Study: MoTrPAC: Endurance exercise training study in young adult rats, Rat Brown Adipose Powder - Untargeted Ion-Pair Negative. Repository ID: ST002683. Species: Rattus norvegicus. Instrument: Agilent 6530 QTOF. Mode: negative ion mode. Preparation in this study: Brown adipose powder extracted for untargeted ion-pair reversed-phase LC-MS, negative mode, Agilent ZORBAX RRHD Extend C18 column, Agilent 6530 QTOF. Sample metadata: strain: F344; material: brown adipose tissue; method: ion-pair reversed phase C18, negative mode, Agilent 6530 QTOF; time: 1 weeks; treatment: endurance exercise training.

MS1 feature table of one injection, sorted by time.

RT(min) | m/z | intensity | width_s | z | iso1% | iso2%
12.70 | 549.023 | 2.2e3 | 5 | - | - | -
12.73 | 405.018 | 2.3e3 | 26 | - | - | -
12.76 | 549.015 | 2.7e3 | 6 | - | - | -
12.79 | 519.031 | 2.4e3 | 14 | - | - | -
12.79 | 429.015 | 2.3e3 | 14 | - | - | -
12.81 | 655.033 | 3.1e3 | 15 | - | - | -
12.81 | 505.016 | 2.5e3 | 11 | - | - | -
12.83 | 497.027 | 2.6e3 | 12 | - | - | -
12.84 | 886.162 | 4.1e3 | 7 | 1 | 44 | -
12.84 | 569.023 | 3.6e3 | 12 | - | - | -
12.86 | 577.025 | 4.1e3 | 7 | - | - | -
12.86 | 405.014 | 2.8e3 | 29 | - | - | -
12.86 | 423.011 | 2.8e3 | 44 | - | - | -
12.86 | 725.033 | 2.6e3 | 7 | - | - | -
12.86 | 557.033 | 2.5e3 | 9 | - | - | -
12.88 | 563.021 | 3.7e3 | 23 | - | - | -
12.88 | 527.030 | 2.6e3 | 16 | - | - | -
12.88 | 425.338 | 2.5e3 | 8 | - | - | -
12.88 | 471.014 | 2.5e3 | 5 | - | - | -
12.88 | 521.031 | 2.3e3 | 12 | - | - | -
12.89 | 763.046 | 2.8e3 | 12 | - | - | -
12.89 | 495.028 | 2.6e3 | 33 | - | - | -
12.91 | 487.021 | 3.7e3 | 33 | - | - | -
12.91 | 455.016 | 3.7e3 | 45 | - | - | -
12.91 | 653.034 | 3.6e3 | 14 | - | - | -
12.91 | 529.030 | 3.3e3 | 9 | - | - | -
12.91 | 533.029 | 2.9e3 | 10 | - | - | -
12.91 | 695.035 | 2.6e3 | 7 | - | - | -
12.91 | 755.041 | 2.6e3 | 12 | - | - | -
12.93 | 625.026 | 3.6e3 | 16 | 1 | 46 | -
12.93 | 469.027 | 3.6e3 | 30 | - | - | -
12.93 | 491.015 | 3.2e3 | 17 | - | - | -
12.93 | 553.033 | 3.2e3 | 19 | - | - | -
12.93 | 667.035 | 2.9e3 | 19 | - | - | -
12.93 | 511.023 | 2.7e3 | 30 | - | - | -
12.93 | 870.259 | 2.3e3 | 4 | - | - | -
12.99 | 711.037 | 3.5e3 | 15 | - | - | -
12.99 | 867.036 | 2.2e3 | 9 | - | - | -
13.01 | 558.328 | 5.9e3 | 6 | 1 | 45 | -
13.01 | 625.037 | 4.0e3 | 4 | - | - | -
13.01 | 543.026 | 3.6e3 | 10 | - | - | -
13.01 | 428.277 | 3.5e3 | 7 | - | - | -
13.01 | 515.024 | 3.3e3 | 27 | - | - | -
13.01 | 759.043 | 3.1e3 | 7 | - | - | -
13.03 | 547.027 | 4.9e3 | 27 | 1 | 36 | -
13.03 | 631.025 | 4.1e3 | 24 | - | - | -
13.03 | 465.016 | 3.1e3 | 55 | - | - | -
13.03 | 143.992 | 2.7e3 | 73 | - | - | -
13.03 | 449.019 | 2.3e3 | 40 | - | - | -
13.04 | 509.025 | 2.8e3 | 22 | - | - | -
13.04 | 785.049 | 2.6e3 | 13 | - | - | -
13.06 | 669.042 | 3.8e3 | 10 | - | - | -
13.06 | 483.020 | 2.9e3 | 11 | 1 | 40 | -
13.06 | 481.015 | 2.8e3 | 8 | - | - | -
13.08 | 731.040 | 3.3e3 | 21 | - | - | -
13.08 | 441.004 | 2.8e3 | 12 | - | - | -
13.08 | 447.019 | 2.2e3 | 24 | - | - | -
13.09 | 332.182 | 4.1e3 | 4 | - | - | -
13.09 | 738.039 | 2.2e3 | 14 | - | - | -
13.11 | 143.107 | 5.8e3 | 5 | - | - | -
13.11 | 595.032 | 5.4e3 | 10 | - | - | -
13.11 | 401.339 | 4.6e3 | 5 | - | - | -
13.11 | 496.275 | 4.2e3 | 5 | - | - | -
13.13 | 251.096 | 7.6e3 | 5 | - | - | -
13.13 | 615.036 | 6.2e3 | 9 | - | - | -
13.13 | 385.271 | 4.3e3 | 8 | - | - | -
13.13 | 635.036 | 4.1e3 | 17 | - | - | -
13.13 | 501.022 | 3.6e3 | 38 | - | - | -
13.13 | 479.020 | 2.8e3 | 35 | - | - | -
13.13 | 445.013 | 2.3e3 | 20 | - | - | -
13.14 | 623.036 | 5.0e3 | 32 | - | - | -
13.14 | 587.308 | 3.9e3 | 4 | - | - | -
13.14 | 626.031 | 2.4e3 | 9 | - | - | -
13.14 | 381.005 | 2.3e3 | 21 | - | - | -
13.16 | 498.290 | 7.0e3 | 6 | - | - | -
13.16 | 591.027 | 5.8e3 | 48 | - | - | -
13.16 | 589.028 | 5.1e3 | 58 | - | - | -
13.16 | 507.020 | 3.2e3 | 34 | - | - | -
13.16 | 527.220 | 3.0e3 | 5 | - | - | -
13.16 | 457.016 | 2.3e3 | 22 | - | - | -
13.18 | 553.018 | 4.7e3 | 56 | - | - | -
13.18 | 533.024 | 4.5e3 | 18 | - | - | -
13.18 | 525.028 | 3.6e3 | 24 | - | - | -
13.18 | 375.178 | 3.5e3 | 4 | - | - | -
13.18 | 558.326 | 2.9e3 | 4 | - | - | -
13.18 | 564.029 | 2.7e3 | 24 | - | - | -
13.18 | 461.017 | 2.5e3 | 20 | - | - | -
13.18 | 839.041 | 2.5e3 | 7 | - | - | -
13.18 | 580.037 | 2.4e3 | 14 | - | - | -
13.18 | 754.052 | 2.3e3 | 16 | - | - | -
13.19 | 609.032 | 6.0e3 | 36 | - | - | -
13.19 | 378.154 | 4.7e3 | 5 | - | - | -
13.19 | 584.028 | 3.0e3 | 42 | - | - | -
13.19 | 433.010 | 2.8e3 | 42 | - | - | -
13.19 | 548.026 | 2.5e3 | 23 | - | - | -
13.21 | 505.014 | 5.8e3 | 47 | 1 | 36 | -
13.21 | 555.021 | 5.5e3 | 20 | - | - | -
13.21 | 849.047 | 3.8e3 | 19 | - | - | -
13.21 | 475.014 | 3.0e3 | 36 | - | - | -
13.21 | 891.054 | 2.6e3 | 16 | - | - | -
13.21 | 439.010 | 2.6e3 | 18 | - | - | -
13.21 | 550.023 | 2.5e3 | 23 | - | - | -
13.21 | 618.040 | 2.4e3 | 13 | - | - | -
13.21 | 560.029 | 2.3e3 | 26 | - | - | -
13.23 | 487.012 | 5.3e3 | 29 | 1 | 25 | -
13.23 | 523.018 | 5.2e3 | 22 | - | - | -
13.23 | 443.010 | 2.6e3 | 29 | - | - | -
13.23 | 588.032 | 2.4e3 | 11 | - | - | -
13.23 | 919.052 | 2.3e3 | 56 | - | - | -
13.23 | 895.053 | 2.3e3 | 28 | - | - | -
13.24 | 561.025 | 5.4e3 | 47 | - | - | -
13.24 | 515.017 | 5.2e3 | 35 | 1 | 41 | -
13.24 | 567.021 | 5.1e3 | 29 | - | - | -
13.24 | 531.022 | 4.7e3 | 32 | 1 | 49 | -
13.24 | 879.048 | 2.9e3 | 18 | - | - | -
13.24 | 656.047 | 2.7e3 | 16 | - | - | -
13.24 | 447.254 | 2.6e3 | 4 | - | - | -
13.24 | 893.051 | 2.4e3 | 17 | - | - | -
13.26 | 583.028 | 7.5e3 | 46 | - | - | -
13.26 | 595.026 | 5.9e3 | 57 | 1 | 54 | -
13.26 | 585.022 | 5.6e3 | 23 | - | - | -
13.26 | 499.020 | 4.1e3 | 29 | - | - | -
13.26 | 853.052 | 3.7e3 | 46 | - | - | -
13.26 | 471.009 | 3.5e3 | 42 | - | - | -
13.26 | 481.017 | 3.5e3 | 6 | 1 | 35 | -
13.26 | 859.047 | 3.3e3 | 18 | - | - | -
13.26 | 467.016 | 3.3e3 | 37 | - | - | -
13.26 | 568.017 | 2.8e3 | 20 | - | - | -
13.26 | 851.045 | 2.6e3 | 16 | - | - | -
13.26 | 738.052 | 2.5e3 | 12 | - | - | -
13.28 | 601.027 | 8.0e3 | 45 | - | - | -
13.28 | 537.018 | 7.6e3 | 41 | - | - | -
13.28 | 645.030 | 6.8e3 | 61 | - | - | -
13.28 | 581.022 | 6.8e3 | 55 | - | - | -
13.28 | 563.023 | 5.7e3 | 56 | - | - | -
13.28 | 519.022 | 4.8e3 | 42 | - | - | -
13.28 | 543.022 | 4.4e3 | 29 | - | - | -
13.28 | 497.017 | 4.4e3 | 47 | - | - | -
13.28 | 831.045 | 3.7e3 | 22 | - | - | -
13.28 | 674.044 | 2.8e3 | 15 | - | - | -
13.28 | 654.044 | 2.6e3 | 11 | - | - | -
13.28 | 573.327 | 2.5e3 | 4 | - | - | -
13.28 | 875.063 | 2.5e3 | 9 | - | - | -
13.28 | 392.995 | 2.4e3 | 19 | - | - | -
13.28 | 431.007 | 2.3e3 | 9 | - | - | -
13.29 | 555.014 | 6.9e3 | 39 | 1 | 34 | -
13.29 | 573.026 | 5.3e3 | 32 | 1 | 42 | -
13.29 | 535.016 | 4.9e3 | 48 | - | - | -
13.29 | 936.235 | 4.4e3 | 6 | 1 | 40 | -
13.29 | 477.014 | 3.7e3 | 24 | - | - | -
13.29 | 445.007 | 3.4e3 | 30 | - | - | -
13.29 | 610.033 | 3.0e3 | 25 | - | - | -
13.29 | 616.039 | 2.9e3 | 15 | - | - | -
13.29 | 678.035 | 2.7e3 | 7 | - | - | -
13.29 | 694.033 | 2.5e3 | 7 | - | - | -
13.29 | 461.011 | 2.5e3 | 20 | - | - | -
13.29 | 883.047 | 2.4e3 | 22 | - | - | -
13.31 | 551.027 | 6.9e3 | 31 | - | - | -
13.31 | 613.026 | 6.7e3 | 48 | - | - | -
13.31 | 557.021 | 5.1e3 | 14 | - | - | -
13.31 | 914.194 | 5.0e3 | 6 | 1 | 36 | -
13.31 | 701.043 | 5.0e3 | 25 | - | - | -
13.31 | 503.011 | 4.0e3 | 45 | - | - | -
13.31 | 463.014 | 3.2e3 | 31 | - | - | -
13.31 | 479.013 | 3.1e3 | 17 | - | - | -
13.31 | 449.007 | 3.1e3 | 17 | - | - | -
13.31 | 580.027 | 2.7e3 | 4 | - | - | -
13.31 | 453.009 | 2.5e3 | 29 | - | - | -
13.31 | 774.048 | 2.5e3 | 22 | - | - | -
13.31 | 885.051 | 2.4e3 | 23 | - | - | -
13.31 | 750.047 | 2.3e3 | 28 | - | - | -
13.31 | 566.027 | 2.3e3 | 31 | - | - | -
13.33 | 601.323 | 9.4e3 | 4 | 1 | 37 | -
13.33 | 587.020 | 8.2e3 | 42 | - | - | -
13.33 | 579.027 | 6.9e3 | 36 | 1 | 32 | -
13.33 | 629.030 | 6.2e3 | 53 | - | - | -
13.33 | 603.030 | 5.6e3 | 28 | 1 | 45 | -
13.33 | 517.016 | 5.2e3 | 44 | - | - | -
13.33 | 533.015 | 4.6e3 | 31 | - | - | -
13.33 | 527.019 | 4.5e3 | 6 | - | - | -
13.33 | 473.011 | 4.2e3 | 45 | - | - | -
13.33 | 509.016 | 4.0e3 | 23 | - | - | -
13.33 | 865.056 | 3.2e3 | 39 | - | - | -
13.33 | 608.038 | 3.2e3 | 31 | - | - | -
13.33 | 459.006 | 3.2e3 | 40 | - | - | -
13.33 | 437.009 | 3.1e3 | 23 | - | - | -
13.33 | 871.053 | 2.8e3 | 28 | - | - | -
13.33 | 606.032 | 2.5e3 | 19 | - | - | -
13.33 | 447.008 | 2.5e3 | 37 | - | - | -
13.33 | 407.001 | 2.4e3 | 19 | - | - | -
13.33 | 622.025 | 2.3e3 | 10 | - | - | -
13.34 | 625.032 | 6.3e3 | 41 | 1 | 43 | -
13.34 | 549.018 | 5.8e3 | 52 | - | - | -
13.34 | 655.039 | 5.4e3 | 41 | - | - | -
13.34 | 642.039 | 3.7e3 | 39 | - | - | -
13.34 | 439.004 | 3.4e3 | 28 | - | - | -
13.36 | 569.023 | 7.4e3 | 44 | - | - | -
13.36 | 523.012 | 5.8e3 | 11 | - | - | -
13.36 | 557.028 | 4.1e3 | 47 | - | - | -
13.36 | 598.030 | 3.8e3 | 31 | - | - | -
